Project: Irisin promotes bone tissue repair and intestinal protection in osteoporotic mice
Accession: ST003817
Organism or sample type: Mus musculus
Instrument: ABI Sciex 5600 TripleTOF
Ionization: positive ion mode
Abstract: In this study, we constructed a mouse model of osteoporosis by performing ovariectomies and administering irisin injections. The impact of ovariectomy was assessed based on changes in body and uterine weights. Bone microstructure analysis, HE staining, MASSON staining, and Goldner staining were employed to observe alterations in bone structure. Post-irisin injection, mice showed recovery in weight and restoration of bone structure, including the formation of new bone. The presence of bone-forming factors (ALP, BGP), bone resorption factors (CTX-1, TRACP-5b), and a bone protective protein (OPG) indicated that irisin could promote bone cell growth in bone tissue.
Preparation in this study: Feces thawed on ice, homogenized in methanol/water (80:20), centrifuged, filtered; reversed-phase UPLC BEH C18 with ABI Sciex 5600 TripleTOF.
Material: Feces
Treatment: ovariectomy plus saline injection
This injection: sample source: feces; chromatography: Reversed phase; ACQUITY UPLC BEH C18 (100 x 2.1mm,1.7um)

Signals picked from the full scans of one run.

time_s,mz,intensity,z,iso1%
159,158.0964,7.8e5,-,-
159,464.2031,7.6e5,-,-
159,250.1552,6.7e5,-,-
159,378.1662,6.3e5,-,-
159,257.1648,6.2e5,-,-
159,304.1659,6.0e5,-,-
160,565.1553,3.4e6,1,25
160,155.1543,1.2e6,-,-
160,288.1709,9.3e5,-,-
160,337.1872,8.3e5,-,-
160,453.2104,7.7e5,-,-
160,421.1692,6.8e5,-,-
160,169.0761,6.2e5,-,-
161,432.2809,3.9e6,1,21
161,302.1501,2.7e6,-,-
161,437.2360,2.2e6,-,-
161,415.2545,1.4e6,-,-
161,107.0494,1.3e6,-,-
161,303.1546,9.9e5,-,-
161,289.1395,8.8e5,-,-
161,389.1348,6.4e5,-,-
162,493.2812,5.5e6,1,28
162,300.2171,4.3e6,1,17
162,247.1442,1.9e6,-,-
162,350.2070,1.5e6,2,35
162,245.0957,1.2e6,-,-
162,221.6386,9.0e5,-,-
162,248.2223,7.3e5,-,-
162,322.1766,7.0e5,-,-
162,442.2705,4.5e6,1,31
162,289.1184,2.9e6,1,15
162,328.1970,1.4e6,-,-
162,330.2390,1.2e6,-,-
162,225.1124,9.6e5,-,-
162,175.1079,8.7e5,-,-
162,333.1526,8.4e5,-,-
162,334.1525,8.1e5,-,-
162,227.1755,7.1e5,-,-
162,371.6711,6.6e5,-,-
163,233.1537,2.2e6,-,-
163,209.1537,1.6e6,-,-
163,195.0911,1.3e6,-,-
163,382.1316,7.7e5,-,-
163,267.1800,7.4e5,-,-
163,204.0963,7.2e5,-,-
164,231.0866,3.1e6,-,-
164,359.2291,8.8e5,-,-
164,219.1129,8.3e5,-,-
164,283.2017,6.3e5,-,-
164,311.1705,6.1e5,-,-
164,158.1176,5.8e5,-,-
164,416.2282,6.6e6,1,22
164,211.1330,3.9e6,1,12
164,222.0762,1.8e6,-,-
164,310.1286,1.4e6,-,-
164,175.1118,1.3e6,-,-
164,179.0703,8.8e5,-,-
164,197.0809,8.1e5,-,-
164,226.0712,6.9e5,-,-
164,319.1541,6.2e5,-,-
164,345.1696,5.8e5,-,-
165,133.1012,5.4e6,1,10
165,354.1453,1.9e6,1,28
165,332.2182,1.8e6,-,-
165,472.2811,8.8e5,-,-
165,110.5220,7.9e5,-,-
165,342.2025,7.0e5,-,-
165,353.1935,6.1e5,-,-
166,164.1435,2.4e6,-,-
166,476.3072,1.9e6,-,-
166,542.2709,1.4e6,1,33
166,481.2623,1.2e6,-,-
166,234.1491,1.1e6,-,-
166,337.1396,8.7e5,-,-
166,459.2805,6.8e5,-,-
166,335.1714,6.8e5,-,-
166,600.2916,6.1e5,-,-
167,302.2078,2.3e6,1,16
167,243.1340,1.9e6,-,-
167,250.1804,1.7e6,-,-
167,316.1216,1.6e6,-,-
167,419.7191,8.6e5,-,-
167,275.1029,7.8e5,-,-
167,245.0481,7.5e5,-,-
167,231.1705,1.7e6,-,-
167,355.2230,1.5e6,-,-
167,210.1127,9.8e5,-,-
168,381.1913,3.7e6,1,21
168,303.1917,1.5e6,-,-
168,99.0140,8.2e5,-,-
168,204.1240,7.5e5,-,-
168,371.2177,7.0e5,-,-
169,232.1546,2.2e6,-,-
169,274.1075,1.9e6,1,19
170,321.2176,3.5e6,1,18
170,147.0440,6.5e5,-,-
170,178.0863,5.2e6,1,11
170,279.1706,3.2e6,1,18
170,217.1589,2.5e6,-,-
170,438.2390,2.2e6,1,26
170,200.0377,2.0e6,-,-
170,152.0706,1.5e6,-,-
170,372.2225,1.4e6,-,-
170,271.1906,1.3e6,-,-
170,160.0757,1.0e6,-,-
170,205.1042,9.4e5,-,-
170,184.1446,9.3e5,-,-
170,302.1966,7.5e5,-,-
170,311.1831,7.2e5,-,-
170,241.1799,6.1e5,-,-
170,443.2871,5.8e5,-,-
171,245.1022,1.2e6,-,-
171,520.3330,1.1e6,-,-
171,316.2234,1.0e6,-,-
171,300.1266,9.9e5,-,-
171,254.0482,8.3e5,-,-
171,525.2886,8.1e5,-,-
171,262.1652,7.1e5,-,-
171,162.5595,6.9e5,-,-
171,288.1709,5.9e5,-,-
172,181.1223,4.5e6,-,-
172,245.1385,4.4e6,1,14
172,267.1205,3.9e6,-,-
172,163.1117,3.9e6,1,13
172,439.1865,1.6e6,-,-
172,205.1700,1.0e6,-,-
172,167.1067,8.6e5,-,-
172,377.1792,8.3e5,-,-
172,502.2912,6.3e5,-,-
172,145.1011,6.0e5,-,-
173,213.1485,5.8e6,1,12
173,111.1170,5.6e6,1,8
173,195.1380,5.1e6,1,13
173,344.2545,2.0e6,-,-
173,313.1184,1.7e6,-,-
173,311.2065,1.5e6,-,-
173,340.0844,1.4e6,-,-
173,436.2232,1.3e6,-,-
173,174.0674,1.2e6,-,-
173,333.1888,1.2e6,-,-
173,177.1274,1.1e6,-,-
173,170.1175,1.0e6,-,-
173,237.5754,9.7e5,-,-
173,215.1389,8.3e5,-,-
173,429.2959,8.2e5,-,-
173,187.1439,7.7e5,-,-
173,231.1227,7.7e5,-,-
173,283.0945,6.8e5,-,-
173,474.2333,6.5e5,-,-
173,378.1758,6.2e5,-,-
173,184.0969,1.7e6,-,-
173,301.1546,1.2e6,-,-
173,228.1232,1.0e6,-,-
173,208.1695,9.8e5,-,-
173,160.0969,6.7e5,-,-
173,390.1763,6.4e5,-,-
174,148.5475,2.7e6,-,-
174,251.1755,2.2e6,1,20
174,128.1071,1.6e6,-,-
174,363.1546,1.1e6,-,-
174,212.0918,9.7e5,-,-
174,302.1234,6.0e5,-,-
175,164.5226,6.7e6,2,14
175,182.1289,6.3e6,1,10
175,214.0474,4.4e6,1,11
175,165.5417,3.6e6,2,14
175,287.0115,2.1e6,-,-
175,128.0495,1.9e6,-,-
175,211.0388,1.9e6,-,-
175,231.5523,1.1e6,-,-
175,275.1390,9.9e5,-,-
175,437.0432,9.7e5,-,-
175,177.0497,9.5e5,-,-
175,318.1814,8.9e5,-,-
175,265.1546,8.9e5,-,-
175,132.0444,8.2e5,-,-
175,271.0391,7.4e5,-,-
175,153.0144,7.3e5,-,-
175,203.0499,7.3e5,-,-
175,335.1603,6.8e5,-,-
175,220.0443,6.6e5,-,-
175,391.1949,6.2e5,-,-
175,154.0336,6.1e5,-,-
175,209.0921,5.9e5,-,-
175,232.1180,1.1e6,-,-
175,145.0284,9.2e5,-,-
175,241.1910,7.6e5,-,-
175,278.1024,7.3e5,-,-
175,564.3593,5.9e5,-,-
176,251.1644,2.7e6,1,16
176,226.1075,1.3e6,-,-
177,323.1604,3.1e6,1,11
177,208.0969,2.6e6,-,-
177,182.0813,1.8e6,-,-
177,136.0757,1.2e6,-,-
177,164.0705,1.1e6,-,-
177,336.1919,8.7e5,-,-
177,413.1742,8.4e5,-,-
177,416.2495,8.3e5,-,-
177,99.0140,8.2e5,-,-
